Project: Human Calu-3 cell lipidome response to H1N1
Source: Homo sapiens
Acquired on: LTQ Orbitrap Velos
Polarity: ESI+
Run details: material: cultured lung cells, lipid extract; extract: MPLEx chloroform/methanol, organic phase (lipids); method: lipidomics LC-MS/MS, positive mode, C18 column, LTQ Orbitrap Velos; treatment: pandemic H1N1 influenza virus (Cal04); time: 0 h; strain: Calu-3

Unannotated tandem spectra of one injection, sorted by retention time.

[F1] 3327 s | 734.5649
184.0497 100
185.1499 11
268.2583 2
292.2870 6
459.4608 1
465.2433 2
496.5249 1
497.3775 1
611.7263 2
690.7288 1
699.5371 2
715.7349 4
716.7026 2

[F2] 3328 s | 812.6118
165.9955 1
183.9666 100
185.0433 14
185.9519 3
207.9309 11
311.3384 5
409.3279 2
463.1808 1
474.2867 1
497.2916 2
504.2208 2
508.3488 3
510.6694 1
522.3320 1
526.5599 2
528.4783 7
529.3906 4
530.2604 2
574.3658 3
605.6779 7
628.2035 3
629.6781 4
631.5479 3
689.3232 6
707.5789 2
714.6736 10
725.7111 3
752.6229 4
753.6238 17
754.5037 2
755.2454 4
769.4154 4
775.7083 2
785.5475 5
794.8384 15
795.4802 2

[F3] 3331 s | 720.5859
184.1076 19
280.2700 53
281.2160 3
294.2621 5
416.3456 7
595.5474 6
596.5309 12
666.3212 2
678.9307 8
697.6322 11
702.4901 11
720.5775 100

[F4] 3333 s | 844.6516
184.1014 27
261.0860 2
363.3044 4
389.4248 11
465.6711 4
475.8288 4
478.5168 7
480.4944 3
491.4499 2
533.3173 5
561.3361 4
562.4241 6
591.6644 4
651.7015 4
659.6604 15
661.6769 7
662.5386 7
668.6770 4
703.5428 15
752.9241 8
784.6526 6
785.6122 100
824.3450 5
826.6947 42

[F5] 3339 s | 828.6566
174.1681 27
264.2389 21
356.1077 26
393.2038 22
410.3555 23
487.2023 46
488.1800 70
489.5235 43
490.3270 79
491.2484 21
492.3516 46
518.2983 22
522.1809 53
532.4442 36
546.5592 23
563.2717 22
564.4813 46
575.4431 27
591.5266 36
644.6814 20
645.3224 21
687.3621 91
694.2880 33
705.4760 62
706.5875 26
725.6115 36
768.9481 31
769.7766 96
770.8695 43
772.1910 48
800.6968 50
810.0359 30
811.1860 100
812.2664 22
815.4471 55
818.2289 27

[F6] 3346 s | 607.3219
159.0211 4
160.1283 3
215.1275 8
216.1040 7
217.1822 4
223.0277 5
224.0540 7
225.1142 4
241.1449 10
242.0756 10
243.1290 9
244.1613 4
271.1951 21
272.2057 27
273.2090 21
279.0924 26
280.1007 34
281.1145 21
297.1113 10
298.1138 12
299.1613 7
335.1752 36
336.1842 79
337.1782 56
343.0214 3
344.0817 4
353.2042 3
354.2256 4
355.3275 6
401.1375 5
438.1667 4
439.2268 5
494.2458 18
495.2243 30
550.3262 24
551.2978 100

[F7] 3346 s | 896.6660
184.1339 39
283.0263 13
308.9424 18
310.0044 15
310.8405 45
413.2923 22
464.5085 14
478.3798 19
490.4466 34
504.3686 16
509.4317 23
517.3005 21
519.5898 11
534.6105 14
549.4975 29
567.5660 25
587.8718 44
588.5129 14
603.5403 49
611.3980 18
615.2012 19
626.3986 15
640.5096 14
654.2529 16
743.7528 22
750.7478 40
755.5037 21
796.4688 26
810.0063 32
814.6445 34
826.7129 37
836.4694 56
837.9695 85
838.7325 64
878.8021 100
880.1881 55

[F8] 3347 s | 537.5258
95.0856 1
281.2953 19
282.2788 100
299.3055 19

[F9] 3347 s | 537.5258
123.1636 4
127.1100 7
139.0031 1
141.1886 15
151.1411 5
155.1222 15
165.1006 3
169.1660 13
179.1136 4
183.1867 3
193.0383 2
221.2810 4
225.2256 26
226.1870 3
239.1789 4
263.2243 20
279.7268 1
281.1986 100
297.2754 21
313.3109 1
445.2933 4
467.3698 3
510.2744 1
519.4573 4

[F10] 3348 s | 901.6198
184.0729 1
264.2679 1
739.5690 14
740.5721 2
901.6217 100

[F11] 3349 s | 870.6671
124.9997 3
184.0730 100
223.9789 1
224.9788 3
264.9870 9
265.9884 22
266.9891 57
309.2809 1
356.0743 2
357.0726 5
412.1364 3
413.1347 4
559.1472 1
623.1223 1
810.2762 3
811.2757 12

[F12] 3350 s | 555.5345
312.1983 2
313.3106 28
469.3761 1
478.3390 1
486.5921 2
499.3450 1
500.3505 4
537.5391 100
539.7495 2

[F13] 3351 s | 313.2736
123.1353 6
137.1648 9
151.1290 10
157.1024 3
165.1454 3
202.1846 1
313.2693 100

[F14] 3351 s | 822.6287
183.9920 100
184.9836 17
186.1043 6
283.2674 2
311.2421 2
490.4460 2
504.3677 1
615.6796 3
639.5371 38
640.5925 1
664.5319 1
667.2753 1
680.6968 2
681.6987 10
694.5403 1
762.2576 1
763.5038 22
764.3501 2
779.4912 3
804.5885 3
805.7625 1

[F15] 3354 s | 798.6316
166.0112 1
183.9619 73
184.9804 13
186.0930 8
414.2961 1
497.3242 2
504.4603 1
510.0222 3
591.5668 5
613.7463 2
614.5859 2
615.6948 4
657.6049 6
675.6030 1
711.7002 2
739.5225 100
740.5736 2
742.5254 2
755.5172 21
780.7258 2

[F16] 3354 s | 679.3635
229.2398 63
423.2494 89
424.4220 15
451.5073 23
517.3467 100
632.5602 68
660.6871 55
661.7027 27

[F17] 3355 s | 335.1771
159.1758 3
185.0990 1
193.0962 6
205.0763 4
206.0265 1
213.1411 5
215.1551 7
223.0547 25
224.9490 3
231.1803 4
243.1447 52
247.2705 1
249.1541 2
255.1364 2
261.2379 1
269.2820 3
271.1961 37
273.2756 3
277.1547 12
279.1449 100
280.1191 1
281.1905 9
283.1824 6
304.9701 2
317.2733 1

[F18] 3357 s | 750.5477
184.0225 29
185.1144 16
186.0941 2
264.2372 1
361.3682 2
364.2613 14
371.9534 1
387.4476 3
388.2930 3
390.3032 8
392.3693 4
480.3225 2
484.5153 1
493.6581 2
500.2823 1
510.4553 2
511.4320 4
522.6112 2
567.4912 3
570.7028 2
596.4441 3
603.6295 3
625.6077 13
626.5714 100
627.6631 11
633.0155 1
668.4719 2
676.6256 1
692.4435 2
706.6274 12
707.5284 18
708.5068 4
731.7830 3
732.5625 11
745.4532 3

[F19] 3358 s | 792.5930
184.0041 13
609.6375 3
651.5435 11
669.6377 1
733.5848 100
734.8534 1
749.5536 14
774.7056 2
792.5869 5

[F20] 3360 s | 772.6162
184.0347 100
185.0370 23
186.0567 5
275.2606 3
506.9099 3
589.5600 4
603.7034 5
649.8576 2
710.7007 3
713.7679 13
729.6163 8
755.3195 2

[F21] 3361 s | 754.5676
93.0697 3
95.0857 4
97.1017 2
105.0704 2
107.0858 3
109.1011 3
119.0861 2
121.1014 4
122.1059 1
123.1172 2
135.1169 3
146.9818 26
164.0085 4
184.0731 23
255.7822 1
266.2834 5
267.2880 5
268.2917 1
285.2978 1
345.0753 1
363.2898 6
364.2644 14
365.2656 15
366.2666 6
389.3051 51
390.3082 98
391.3114 74
549.5261 30
571.5151 10
591.5338 2
613.4952 2
613.5704 3
656.5037 3
667.2358 3
695.4995 100
754.5690 27

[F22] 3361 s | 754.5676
275.1920 3
335.2908 8
336.3778 7
348.2582 2
363.3535 4
488.1949 18
498.5468 5
503.1142 10
513.4583 13
522.0615 2
528.8001 3
592.1504 9
607.2556 8
629.7922 6
630.6700 7
631.6100 20
667.4387 11
694.9409 5
695.6000 100
696.5651 11
697.5566 10
735.6921 30
737.0181 5

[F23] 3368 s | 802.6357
177.2029 3
184.0080 100
185.0762 9
186.0269 5
244.1073 1
250.1000 2
254.1791 4
297.1567 5
339.2807 3
369.2214 2
385.2960 9
390.3485 3
416.4019 3
486.3732 3
506.4375 3
518.3499 1
540.4907 2
546.4952 3
549.8336 8
563.1687 4
640.7352 3
661.7930 2
677.6611 3
678.7893 3
679.6510 9
701.9512 2
702.8757 5
704.6249 5
722.3470 9
742.7422 1
743.4463 8
744.4926 2
759.5632 13
770.8159 6
780.6639 4
784.5304 5

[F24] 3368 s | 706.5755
183.2343 6
498.4439 11
500.4590 8
560.6411 7
561.7097 71
583.6206 100
608.6274 27
683.9562 9
690.8929 39

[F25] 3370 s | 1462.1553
478.3535 1
718.6075 87
719.6277 2
732.6085 13
744.6118 100
745.7134 2
758.6400 14
803.7523 1
829.7163 2
868.6940 1
901.7949 7
927.7969 7
1403.2139 4

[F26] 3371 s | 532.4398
159.0634 40
223.1810 64
263.9843 71
473.4062 100
474.2764 98
495.2988 23
497.7838 32

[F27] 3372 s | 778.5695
184.0555 9
185.1432 4
186.1202 2
269.2855 3
295.2709 2
297.2769 1
385.3513 18
386.2752 29
387.3415 17
389.3615 28
390.2621 78
391.0091 2
392.3024 69
393.3342 100
394.2786 43
395.1339 2
462.4520 2
504.4028 3
512.2331 2
513.4269 2
518.4196 2
536.2687 3
538.3203 1
561.8407 1
565.5343 1
595.3815 1
637.5599 7
645.2273 3
658.1459 1
658.7882 1
668.1869 2
669.3843 2
680.5990 2
719.5289 31
735.6414 10
760.6613 74

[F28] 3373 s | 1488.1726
504.4127 1
718.6214 5
732.7550 1
744.6197 100
745.5457 2
758.6351 16
770.6598 11
829.7328 1
927.7008 7
1429.2277 3

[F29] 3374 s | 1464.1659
478.4510 1
504.5172 1
718.6560 78
719.6320 86
720.6121 60
721.2889 1
732.6302 11
733.6573 14
734.6625 9
744.6243 100
745.6344 97
746.7288 30
758.6823 15
759.6735 15
760.7065 6
804.9592 1
830.7245 1
901.6753 4
902.7184 6
903.6840 5
927.8323 7
928.7592 8
929.7507 4
1404.2000 8
1405.2479 9

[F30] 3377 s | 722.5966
104.1070 1
124.9998 3
184.0732 100
185.0768 25
186.0775 11

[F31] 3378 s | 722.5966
183.9888 100
185.0068 36
186.0302 19
403.3006 4
472.9234 4
481.3410 2
483.4953 4
581.4647 4
598.6282 6
599.5095 6
664.0889 3
665.3784 7
706.3550 5

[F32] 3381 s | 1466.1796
718.6473 7
719.6426 10
720.6783 100
721.6411 98
722.6365 27
732.6521 2
733.6398 2
734.6567 14
735.6302 13
736.7263 4
744.6525 54
745.6271 70
746.6331 41
747.6696 10
748.6701 4
758.6698 10
759.6843 12
760.7300 8
761.7305 2
806.8529 2
830.7640 1
902.8217 1
903.7961 6
904.8123 6
905.7501 1
927.6799 7
928.7305 9
929.7095 5
1406.2767 6
1407.2577 6

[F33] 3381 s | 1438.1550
693.7506 1
718.5979 80
719.6255 25
720.6314 100
721.3940 4
732.6401 15
733.7991 3
734.7176 13
901.6558 10
902.7493 2
903.7073 6
1379.1107 5

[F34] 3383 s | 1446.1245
339.1937 3
364.3578 3
577.4798 2
603.7047 31
702.7005 16
715.5807 1
722.6298 9
723.6492 8
724.7555 5
732.6570 2
742.5363 9
743.8535 11
744.5945 100
769.7689 3
794.5524 3
861.1035 2
868.6234 2
930.7188 3
966.6353 3
1019.9185 5
1071.2264 10
1085.9875 1
1103.6897 1
1305.3297 7
1364.8802 2
1380.4723 2
1387.2222 2
1424.4567 9

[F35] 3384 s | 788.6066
166.1708 2
184.0695 100
185.0813 29
186.1021 6
369.2090 1
503.1055 1
507.2067 3
508.4581 3
523.6104 3
529.5202 1
581.5542 1
729.5208 2
745.4565 2
770.3234 2

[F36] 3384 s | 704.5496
95.0858 4
97.1016 2
99.8726 2
109.1011 4
109.1273 2
121.1010 5
135.1166 3
136.1194 3
144.0132 2
148.1816 2
149.1316 2
184.0729 63
185.0757 4
210.0687 2
240.7984 2
248.2459 2
266.2839 7
267.2885 8
268.2915 2
313.2714 3
314.2754 5
315.2767 3
339.2889 60
340.2925 100
341.2956 63
364.2612 9
365.2648 12
366.2680 7
376.1034 2
403.1499 2
475.3760 2
484.4816 2
548.8420 2
646.0344 2

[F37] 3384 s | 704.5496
313.2233 35
340.4188 19
364.2890 100
365.1517 66
366.3041 72
390.1010 13
395.1664 7
471.0025 12
639.2029 6
668.7273 33
686.7683 37

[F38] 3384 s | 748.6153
183.9858 100
184.9970 26
185.9704 11
187.0440 1
364.3176 1
385.3649 1
510.5484 1
607.5730 1
705.5865 3

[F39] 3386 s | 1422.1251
364.2457 2
577.7352 1
578.8343 5
662.2582 2
702.5175 2
703.9095 2
717.2256 3
718.6676 15
719.6211 3
720.7125 100
759.7390 6
854.7400 6
878.6235 2
933.8508 2
967.8925 3
1046.5544 1
1394.8839 1

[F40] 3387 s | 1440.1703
718.6423 7
719.7814 11
720.6371 100
721.6231 15
722.6199 4
732.8019 1
733.6631 2
734.6594 16
735.5645 2
805.6340 1
901.6776 1
902.6935 2
903.6826 9
1381.2561 3
